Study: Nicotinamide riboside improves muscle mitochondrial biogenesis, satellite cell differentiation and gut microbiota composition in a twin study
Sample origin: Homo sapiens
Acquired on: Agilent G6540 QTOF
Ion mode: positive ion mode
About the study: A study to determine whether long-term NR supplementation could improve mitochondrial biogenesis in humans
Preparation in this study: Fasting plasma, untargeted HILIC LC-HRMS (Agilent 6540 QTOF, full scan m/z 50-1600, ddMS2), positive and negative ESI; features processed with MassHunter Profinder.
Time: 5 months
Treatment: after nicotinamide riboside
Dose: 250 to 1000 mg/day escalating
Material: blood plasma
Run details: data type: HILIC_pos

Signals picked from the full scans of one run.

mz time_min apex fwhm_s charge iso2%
152.119 0.08 4.7e2 5 - -
159.156 0.09 5.7e2 7 - -
196.147 0.09 4.2e2 4 - -
210.160 0.11 4.9e2 9 - -
372.347 0.12 5.0e2 6 - -
211.168 0.13 5.9e2 5 - -
198.159 0.13 4.3e2 5 - -
440.386 0.14 7.3e2 7 - -
224.127 0.15 4.8e2 7 - -
125.072 0.15 4.8e2 6 - -
400.306 0.15 4.1e2 9 - -
251.153 0.16 5.7e2 7 - -
208.132 0.16 5.0e2 7 - -
235.133 0.16 4.0e2 7 - -
184.143 0.16 3.9e2 14 - -
322.283 0.17 1.1e3 4 - -
257.222 0.17 7.5e2 12 - -
153.138 0.17 6.3e2 3 - -
313.327 0.17 5.3e2 5 - -
340.282 0.17 4.1e2 5 - -
680.513 0.17 3.8e2 17 - -
288.227 0.18 4.6e2 4 - -
169.086 0.19 4.9e2 8 - -
174.127 0.19 4.3e2 12 - -
454.381 0.20 4.5e2 5 - -
367.374 0.20 4.3e2 7 - -
252.206 0.20 3.9e2 11 - -
152.117 0.21 6.4e2 15 - -
131.082 0.21 4.5e2 12 - -
144.138 0.21 4.0e2 10 - -
223.988 0.22 7.4e2 7 - -
429.340 0.22 5.0e2 5 - -
239.082 0.23 9.4e2 9 - -
62.929 0.23 5.2e2 11 - -
92.933 0.23 4.9e2 12 - -
89.060 0.23 4.6e2 11 - -
213.145 0.24 7.7e2 4 - -
352.322 0.24 6.0e2 8 - -
201.101 0.24 4.7e2 10 - -
181.171 0.24 4.5e2 7 - -
